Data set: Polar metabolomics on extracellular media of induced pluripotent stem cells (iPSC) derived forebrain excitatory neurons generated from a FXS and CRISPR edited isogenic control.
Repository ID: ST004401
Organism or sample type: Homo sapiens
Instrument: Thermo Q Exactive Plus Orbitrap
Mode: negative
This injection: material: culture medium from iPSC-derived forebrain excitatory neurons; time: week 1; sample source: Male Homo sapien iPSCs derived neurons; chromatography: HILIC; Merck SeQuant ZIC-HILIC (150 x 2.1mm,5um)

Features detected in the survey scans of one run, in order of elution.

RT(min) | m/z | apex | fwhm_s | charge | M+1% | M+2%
4.56 | 129.045 | 5.7e4 | 7 | - | - | -
4.56 | 103.998 | 5.6e4 | 49 | - | - | -
4.56 | 120.032 | 4.6e4 | 10 | - | - | -
4.56 | 112.003 | 4.6e4 | 20 | - | - | -
4.56 | 160.087 | 4.5e4 | 13 | - | - | -
4.56 | 139.006 | 4.5e4 | 15 | - | - | -
4.56 | 110.071 | 4.3e4 | 17 | - | - | -
4.56 | 123.038 | 4.2e4 | 17 | - | - | -
4.56 | 224.068 | 3.2e4 | 4 | - | - | -
4.56 | 234.063 | 2.9e4 | 7 | - | - | -
4.56 | 281.100 | 2.9e4 | 6 | - | - | -
4.59 | 117.020 | 2.3e5 | 20 | - | - | -
4.59 | 193.072 | 1.4e5 | 174 | - | - | -
4.59 | 88.039 | 1.1e5 | 43 | - | - | -
4.59 | 468.129 | 9.6e4 | 4 | - | - | -
4.59 | 134.054 | 7.4e4 | 22 | - | - | -
4.59 | 137.054 | 7.2e4 | 128 | - | - | -
4.59 | 148.070 | 6.3e4 | 94 | - | - | -
4.59 | 152.082 | 6.3e4 | 20 | - | - | -
4.59 | 76.987 | 5.9e4 | 10 | - | - | -
4.59 | 85.003 | 5.3e4 | 6 | - | - | -
4.59 | 139.061 | 5.2e4 | 30 | - | - | -
4.59 | 99.055 | 5.2e4 | 7 | - | - | -
4.59 | 163.070 | 4.9e4 | 16 | - | - | -
4.59 | 127.014 | 4.8e4 | 12 | - | - | -
4.59 | 173.065 | 4.8e4 | 7 | - | - | -
4.59 | 155.045 | 4.7e4 | 22 | - | - | -
4.59 | 112.014 | 4.4e4 | 7 | - | - | -
4.59 | 182.056 | 4.4e4 | 6 | - | - | -
4.59 | 171.030 | 4.4e4 | 30 | - | - | -
4.59 | 151.014 | 4.3e4 | 7 | - | - | -
4.59 | 107.031 | 4.3e4 | 16 | - | - | -
4.59 | 205.109 | 4.2e4 | 6 | - | - | -
4.59 | 158.081 | 4.2e4 | 13 | - | - | -
4.59 | 221.068 | 3.9e4 | 20 | - | - | -
4.59 | 235.083 | 3.8e4 | 4 | - | - | -
4.59 | 117.927 | 3.4e4 | 9 | - | - | -
4.59 | 238.093 | 3.4e4 | 6 | - | - | -
4.59 | 306.111 | 3.4e4 | 4 | - | - | -
4.59 | 272.116 | 3.1e4 | 4 | - | - | -
4.59 | 247.095 | 3.1e4 | 4 | - | - | -
4.59 | 166.025 | 3.1e4 | 9 | - | - | -
4.59 | 262.067 | 2.9e4 | 12 | - | - | -
4.61 | 134.894 | 6.5e4 | 74 | - | - | -
4.61 | 162.041 | 4.1e4 | 19 | - | - | -
4.64 | 220.059 | 6.7e4 | 16 | - | - | -
4.64 | 194.905 | 5.4e4 | 30 | - | - | -
4.64 | 240.085 | 3.6e4 | 13 | - | - | -
4.64 | 303.081 | 3.8e4 | 16 | - | - | -
4.66 | 243.081 | 1.1e5 | 16 | - | - | -
4.66 | 113.023 | 4.7e4 | 20 | - | - | -
4.66 | 136.039 | 4.5e4 | 9 | - | - | -
4.66 | 297.111 | 3.0e4 | 4 | - | - | -
4.69 | 73.028 | 1.5e5 | 39 | - | - | -
4.69 | 94.037 | 5.6e4 | 12 | - | - | -
4.69 | 151.039 | 4.7e4 | 9 | - | - | -
4.69 | 174.030 | 4.1e4 | 13 | - | - | -
4.69 | 74.992 | 3.9e4 | 7 | - | - | -
4.69 | 148.014 | 3.1e4 | 9 | - | - | -
4.71 | 169.061 | 3.6e4 | 6 | - | - | -
4.71 | 281.100 | 3.0e4 | 3 | - | - | -
4.73 | 84.950 | 1.3e5 | 13 | - | - | -
4.73 | 96.976 | 4.4e4 | 9 | - | - | -
4.73 | 140.071 | 3.4e4 | 9 | - | - | -
4.76 | 117.020 | 2.2e5 | 17 | - | - | -
4.76 | 398.087 | 1.9e5 | 4 | - | - | -
4.76 | 106.036 | 8.0e4 | 30 | - | - | -
4.76 | 109.003 | 6.4e4 | 38 | - | - | -
4.76 | 141.030 | 6.2e4 | 20 | - | - | -
4.76 | 149.071 | 6.2e4 | 11 | - | - | -
4.76 | 100.998 | 5.9e4 | 17 | - | - | -
4.76 | 103.029 | 5.4e4 | 10 | - | - | -
4.76 | 204.052 | 5.2e4 | 19 | - | - | -
4.76 | 194.056 | 4.8e4 | 7 | - | - | -
4.76 | 125.071 | 4.5e4 | 23 | - | - | -
4.76 | 84.044 | 4.4e4 | 6 | - | - | -
4.76 | 119.048 | 4.4e4 | 10 | - | - | -
4.76 | 188.046 | 4.3e4 | 9 | - | - | -
4.76 | 129.045 | 4.1e4 | 9 | - | - | -
4.76 | 186.067 | 3.9e4 | 6 | - | - | -
4.76 | 182.056 | 3.8e4 | 6 | - | - | -
4.76 | 178.025 | 3.5e4 | 7 | - | - | -
4.76 | 99.925 | 3.3e4 | 7 | - | - | -
4.76 | 112.014 | 2.9e4 | 6 | - | - | -
4.78 | 115.002 | 9.1e4 | 173 | - | - | -
4.78 | 137.054 | 6.5e4 | 9 | - | - | -
4.78 | 123.066 | 5.9e4 | 10 | - | - | -
4.78 | 215.105 | 5.1e4 | 10 | - | - | -
4.78 | 206.068 | 4.7e4 | 11 | - | - | -
4.78 | 199.098 | 4.7e4 | 9 | - | - | -
4.78 | 92.013 | 4.3e4 | 9 | - | - | -
4.78 | 107.060 | 3.8e4 | 13 | - | - | -
4.78 | 174.086 | 3.5e4 | 13 | - | - | -
4.81 | 144.102 | 5.9e4 | 13 | - | - | -
4.81 | 190.081 | 4.8e4 | 10 | - | - | -
4.81 | 135.050 | 4.7e4 | 22 | - | - | -
4.81 | 310.029 | 4.4e4 | 7 | - | - | -
4.81 | 245.079 | 4.0e4 | 4 | - | - | -
4.81 | 137.009 | 3.9e4 | 6 | - | - | -
4.81 | 240.143 | 3.3e4 | 13 | - | - | -
4.81 | 457.097 | 3.8e4 | 10 | 1 | 19 | -
4.83 | 190.036 | 8.4e4 | 24 | - | - | -
4.83 | 227.093 | 6.6e4 | 40 | - | - | -
4.83 | 130.050 | 5.2e4 | 17 | - | - | -
4.85 | 208.062 | 4.6e4 | 7 | - | - | -
4.85 | 207.080 | 4.4e4 | 7 | - | - | -
4.85 | 168.066 | 4.3e4 | 10 | - | - | -
4.85 | 136.990 | 4.3e4 | 6 | - | - | -
4.85 | 192.088 | 3.9e4 | 6 | - | - | -
4.85 | 236.124 | 3.5e4 | 31 | - | - | -
4.88 | 391.126 | 9.9e4 | 24 | - | - | -
4.88 | 255.088 | 4.6e4 | 26 | - | - | -
4.88 | 235.134 | 4.1e4 | 6 | - | - | -
4.88 | 308.127 | 4.0e4 | 14 | - | - | -
4.88 | 269.104 | 3.8e4 | 31 | - | - | -
4.88 | 232.120 | 3.2e4 | 4 | - | - | -
4.88 | 233.154 | 3.1e4 | 4 | - | - | -
4.90 | 164.082 | 1.2e5 | 6 | - | - | -
4.90 | 140.071 | 8.4e4 | 49 | - | - | -
4.90 | 164.090 | 7.3e4 | 7 | - | - | -
4.90 | 168.041 | 5.3e4 | 10 | - | - | -
4.90 | 297.135 | 3.4e4 | 14 | - | - | -
4.90 | 280.042 | 3.4e4 | 4 | - | - | -
4.90 | 222.099 | 2.9e4 | 6 | - | - | -
4.90 | 310.143 | 2.8e4 | 7 | - | - | -
4.91 | 578.187 | 4.4e4 | 21 | - | - | -
4.92 | 306.058 | 1.8e5 | 16 | 1 | 15 | -
4.92 | 164.061 | 1.7e5 | 14 | - | - | -
4.92 | 106.980 | 1.6e5 | 160 | - | - | -
4.92 | 164.051 | 1.3e5 | 16 | - | - | -
4.92 | 72.008 | 1.2e5 | 13 | - | - | -
4.92 | 409.145 | 1.1e5 | 13 | - | - | -
4.92 | 164.057 | 9.9e4 | 16 | - | - | -
4.92 | 194.905 | 6.6e4 | 13 | - | - | -
4.92 | 353.115 | 6.2e4 | 26 | 1 | 14 | -
4.92 | 126.055 | 4.7e4 | 10 | - | - | -
4.92 | 311.114 | 4.0e4 | 21 | - | - | -
4.92 | 297.244 | 4.0e4 | 13 | - | - | -
4.92 | 386.182 | 3.8e4 | 19 | - | - | -
4.92 | 343.073 | 3.4e4 | 16 | - | - | -
4.92 | 309.122 | 3.3e4 | 6 | - | - | -
4.92 | 339.145 | 3.1e4 | 19 | - | - | -
4.93 | 532.177 | 3.0e4 | 16 | 1 | 33 | -
4.95 | 279.039 | 2.2e5 | 13 | - | - | -
4.95 | 538.194 | 1.7e5 | 14 | 1 | 31 | 5
4.95 | 139.006 | 1.1e5 | 26 | - | - | -
4.95 | 221.154 | 8.2e4 | 56 | 1 | 8 | -
4.95 | 265.148 | 7.7e4 | 27 | - | - | -
4.95 | 229.072 | 7.3e4 | 43 | - | - | -
4.95 | 389.121 | 5.9e4 | 14 | - | - | -
4.95 | 151.039 | 4.5e4 | 11 | - | - | -
4.95 | 222.062 | 4.4e4 | 7 | - | - | -
4.95 | 253.145 | 4.3e4 | 21 | - | - | -
4.95 | 457.271 | 4.3e4 | 26 | 1 | 32 | -
4.95 | 353.161 | 3.4e4 | 6 | - | - | -
4.95 | 683.267 | 3.1e4 | 9 | - | - | -
4.95 | 319.143 | 2.9e4 | 4 | - | - | -
4.95 | 451.134 | 3.6e4 | 13 | - | - | -
4.97 | 282.135 | 2.0e5 | 14 | 1 | 21 | -
4.97 | 375.160 | 1.8e5 | 18 | 1 | 26 | -
4.97 | 222.030 | 1.0e5 | 10 | - | - | -
4.97 | 100.932 | 9.0e4 | 19 | - | - | -
4.97 | 166.017 | 7.6e4 | 16 | - | - | -
4.97 | 281.036 | 6.5e4 | 13 | - | - | -
4.97 | 294.179 | 4.5e4 | 40 | - | - | -
4.97 | 551.150 | 4.2e4 | 11 | - | - | -
4.97 | 262.094 | 3.7e4 | 16 | - | - | -
4.97 | 271.119 | 3.5e4 | 26 | - | - | -
4.97 | 239.997 | 3.4e4 | 7 | - | - | -
4.97 | 299.114 | 3.3e4 | 14 | - | - | -
4.97 | 313.130 | 3.1e4 | 20 | - | - | -
4.97 | 224.027 | 3.1e4 | 7 | - | - | -
4.97 | 253.131 | 3.0e4 | 14 | - | - | -
4.97 | 291.200 | 2.9e4 | 14 | - | - | -
4.98 | 562.222 | 3.6e4 | 16 | 1 | 28 | -
5.00 | 385.071 | 1.9e5 | 10 | 1 | 23 | 36
5.00 | 72.008 | 1.2e5 | 10 | - | - | -
5.00 | 339.200 | 1.1e5 | 190 | - | - | -
5.00 | 135.044 | 8.7e4 | 69 | - | - | -
5.00 | 152.071 | 6.4e4 | 19 | - | - | -
5.00 | 176.071 | 6.1e4 | 7 | - | - | -
5.00 | 401.133 | 5.4e4 | 14 | 1 | 14 | -
5.00 | 133.991 | 5.3e4 | 29 | - | - | -
5.00 | 184.097 | 5.0e4 | 14 | - | - | -
5.00 | 312.172 | 4.4e4 | 24 | - | - | -
5.00 | 281.992 | 4.2e4 | 4 | - | - | -
5.00 | 516.200 | 4.1e4 | 14 | 1 | 40 | -
5.00 | 246.057 | 3.5e4 | 4 | - | - | -
5.00 | 283.120 | 3.5e4 | 23 | - | - | -
5.00 | 381.155 | 3.3e4 | 10 | - | - | -
5.00 | 304.151 | 3.1e4 | 13 | - | - | -
5.00 | 257.104 | 3.0e4 | 20 | - | - | -
5.00 | 550.150 | 5.2e4 | 13 | - | - | -
5.02 | 199.073 | 2.1e5 | 19 | - | - | -
5.02 | 94.003 | 2.0e5 | 6 | - | - | -
5.02 | 162.055 | 1.5e5 | 36 | - | - | -
5.02 | 255.100 | 1.4e5 | 89 | - | - | -
5.02 | 152.001 | 1.3e5 | 53 | - | - | -
5.02 | 104.024 | 1.2e5 | 13 | - | - | -
5.02 | 154.061 | 1.2e5 | 31 | - | - | -
